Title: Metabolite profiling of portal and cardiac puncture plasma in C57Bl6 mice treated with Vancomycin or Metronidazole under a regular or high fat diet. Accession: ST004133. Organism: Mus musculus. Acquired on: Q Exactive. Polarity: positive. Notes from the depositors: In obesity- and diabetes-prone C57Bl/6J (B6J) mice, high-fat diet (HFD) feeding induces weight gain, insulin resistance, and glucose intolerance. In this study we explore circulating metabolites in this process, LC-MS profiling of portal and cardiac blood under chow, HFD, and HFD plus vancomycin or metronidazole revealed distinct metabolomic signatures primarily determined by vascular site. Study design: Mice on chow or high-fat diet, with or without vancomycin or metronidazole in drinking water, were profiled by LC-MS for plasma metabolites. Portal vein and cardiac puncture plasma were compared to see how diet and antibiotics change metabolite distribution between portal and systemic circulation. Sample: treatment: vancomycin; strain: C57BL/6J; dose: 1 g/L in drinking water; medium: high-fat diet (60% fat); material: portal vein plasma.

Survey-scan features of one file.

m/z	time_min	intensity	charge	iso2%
181.032	3.57	4.3e5	-	-
211.188	3.58	8.9e5	-	-
146.117	3.58	2.2e5	-	-
299.977	3.59	1.9e5	-	-
188.066	3.59	7.2e5	-	-
114.054	3.59	3.7e5	-	-
157.071	3.60	1.9e5	-	-
211.070	3.62	1.9e5	-	-
116.045	3.62	2.4e6	-	-
231.071	3.63	1.1e6	-	-
131.056	3.64	2.5e5	-	-
74.096	3.64	7.7e5	-	-
156.039	3.64	2.3e5	-	-
123.049	3.66	2.0e5	-	-
121.067	3.66	1.9e5	-	-
254.100	3.66	6.0e5	1	-
100.075	3.66	3.8e5	-	-
199.045	3.66	2.2e5	-	-
114.091	3.68	3.3e5	-	-
123.050	3.68	2.7e5	-	-
275.104	3.69	2.0e5	-	-
74.096	3.69	8.3e5	-	-
216.122	3.69	1.8e5	-	-
79.021	3.70	4.1e5	-	-
240.034	3.71	8.6e5	1	-
226.142	3.71	3.4e5	-	-
247.091	3.71	1.1e6	1	-
726.141	3.71	3.7e5	1	40
209.117	3.71	1.8e5	-	-
115.050	3.72	6.5e5	-	-
134.026	3.72	2.3e5	-	-
74.096	3.72	7.9e5	-	-
218.137	3.72	1.7e5	-	-
124.058	3.72	2.9e6	1	-
176.037	3.72	8.0e5	-	-
210.113	3.73	5.4e5	-	-
313.089	3.75	3.4e5	-	-
193.087	3.75	4.5e5	-	-
185.127	3.75	3.1e5	-	-
199.107	3.75	1.7e5	-	-
74.096	3.76	8.4e5	-	-
330.134	3.76	2.2e5	-	-
130.049	3.77	1.9e6	-	-
314.085	3.77	6.0e5	1	-
263.104	3.77	1.7e5	-	-
158.080	3.77	1.6e5	-	-
129.065	3.77	1.9e6	1	-
250.986	3.77	3.2e5	-	-
123.051	3.77	2.6e5	-	-
312.124	3.77	1.8e5	1	-
147.075	3.78	2.1e6	-	-
123.050	3.79	2.3e5	-	-
214.084	3.80	1.7e5	-	-
133.085	3.80	2.4e5	-	-
209.137	3.81	6.0e5	-	-
162.075	3.82	2.7e5	-	-
90.054	3.84	1.8e5	-	-
132.065	3.84	2.6e5	-	-
248.111	3.84	2.3e5	-	-
175.086	3.86	2.4e6	-	-
168.122	3.87	6.9e5	-	-
230.101	3.88	4.7e5	-	-
175.086	3.89	2.7e6	1	-
162.054	3.89	3.5e5	1	-
347.121	3.91	1.8e5	-	-
731.174	3.91	1.7e5	1	36
152.099	3.92	2.1e5	-	-
86.059	3.93	2.5e5	-	-
175.086	3.94	2.3e6	-	-
499.289	3.96	2.6e5	-	-
480.275	3.99	7.7e5	1	-
214.084	3.99	1.8e5	-	-
756.556	3.99	1.7e5	-	-
498.285	3.99	8.5e5	-	-
267.178	3.99	3.7e5	-	-
146.059	4.00	1.6e6	-	-
139.049	4.00	1.4e6	-	-
121.039	4.00	5.9e5	1	-
755.553	4.01	3.5e5	-	-
250.092	4.05	4.4e5	-	-
284.204	4.05	1.7e5	-	-
717.194	4.06	1.7e5	1	43
74.096	4.09	1.2e6	-	-
369.349	4.09	2.3e5	1	-
107.052	4.09	2.3e5	-	-
194.047	4.10	1.1e6	-	-
183.075	4.10	3.4e5	-	-
147.050	4.10	2.2e5	-	-
189.061	4.10	4.0e5	-	-
228.194	4.10	1.8e5	-	-
130.049	4.12	1.1e6	-	-
480.833	4.12	2.9e5	-	-
171.101	4.12	1.9e5	-	-
700.131	4.12	2.6e5	-	-
681.119	4.12	2.0e5	-	-
327.137	4.12	1.8e5	-	-
616.171	4.13	9.3e5	1	11
188.073	4.13	5.8e5	-	-
190.106	4.13	4.2e5	-	-
697.205	4.13	3.8e5	1	-
178.052	4.13	2.6e5	-	-
717.158	4.13	7.0e5	1	31
664.156	4.13	4.3e5	1	8
146.055	4.13	3.6e5	-	-
104.045	4.13	2.7e5	-	-
232.189	4.13	2.7e5	-	-
265.112	4.13	2.5e5	-	-
128.045	4.13	2.2e5	-	-
715.116	4.13	1.9e5	-	-
716.124	4.13	1.7e5	1	-
669.174	4.13	8.6e5	1	-
178.118	4.13	5.7e5	-	-
679.121	4.13	5.0e5	1	-
214.179	4.13	4.5e5	-	-
147.075	4.13	4.4e5	-	-
73.039	4.13	3.3e5	-	-
128.106	4.13	3.1e5	-	-
344.225	4.13	1.9e5	-	-
203.077	4.13	1.9e5	-	-
682.121	4.13	1.8e5	-	-
74.096	4.14	1.3e6	-	-
116.046	4.14	3.1e5	-	-
72.044	4.14	2.3e5	-	-
652.148	4.14	2.1e5	1	-
342.246	4.15	1.8e5	-	-
482.787	4.15	1.7e6	1	31
478.792	4.15	6.9e5	-	-
480.789	4.16	1.7e6	-	-
135.064	4.16	5.4e5	-	-
116.046	4.16	3.9e5	-	-
267.057	4.16	1.9e6	1	-
155.042	4.16	6.6e5	-	-
671.173	4.16	3.0e5	-	-
115.045	4.16	2.9e5	-	-
745.190	4.16	2.0e5	1	25
74.096	4.17	1.4e6	-	-
134.057	4.17	6.7e5	-	-
121.031	4.17	1.8e5	-	-
510.202	4.17	1.7e5	-	-
144.065	4.17	3.5e5	-	-
116.053	4.17	1.7e6	-	-
115.045	4.17	2.4e5	-	-
481.793	4.17	2.1e5	-	-
498.761	4.17	1.9e5	-	-
479.830	4.18	2.9e6	-	-
174.075	4.18	2.9e5	-	-
501.867	4.18	1.8e5	-	-
176.091	4.18	1.6e5	-	-
194.065	4.18	9.6e5	-	-
503.865	4.18	5.5e5	1	104
158.080	4.18	5.4e5	1	-
130.158	4.19	9.8e5	-	-
287.108	4.19	5.7e5	-	-
282.153	4.19	5.0e5	1	-
130.060	4.19	4.2e5	-	-
231.071	4.19	2.8e5	-	-
188.066	4.19	2.3e5	-	-
441.326	4.19	1.8e5	-	-
218.064	4.19	3.3e5	-	-
262.101	4.19	1.9e5	-	-
507.861	4.19	1.9e5	-	-
115.054	4.20	2.0e5	-	-
162.054	4.21	3.0e5	-	-
116.053	4.21	1.1e6	-	-
130.158	4.21	1.0e6	-	-
204.085	4.21	5.5e5	-	-
310.183	4.21	3.9e5	-	-
719.052	4.21	3.7e5	-	-
395.045	4.21	2.3e5	-	-
85.039	4.21	2.0e5	-	-
450.045	4.21	2.8e5	-	-
133.085	4.21	2.3e5	-	-
495.060	4.21	2.2e5	-	-
95.012	4.21	2.2e5	-	-
159.028	4.22	1.3e6	-	-
177.038	4.22	6.2e5	-	-
113.023	4.22	2.1e5	-	-
391.050	4.23	3.9e5	-	-
146.055	4.23	2.2e5	-	-
247.116	4.23	2.0e5	-	-
497.057	4.23	6.0e5	-	-
501.051	4.23	5.6e5	-	-
503.048	4.23	2.7e5	-	-
164.037	4.24	5.8e5	-	-
202.070	4.25	5.7e5	-	-
216.085	4.26	1.4e6	-	-
336.050	4.26	8.6e5	-	-
155.044	4.26	7.8e5	1	-
448.048	4.26	6.6e5	-	-
164.037	4.26	6.5e5	1	-
179.044	4.26	5.6e5	-	-
184.059	4.26	4.9e5	-	-
271.090	4.26	3.5e5	-	-
212.148	4.26	3.4e5	1	-
198.075	4.26	2.8e5	-	-
180.051	4.26	1.7e5	-	-
209.054	4.26	2.0e6	1	-
444.054	4.26	9.7e5	-	-
248.093	4.26	8.3e5	-	-
499.054	4.26	7.2e5	-	-
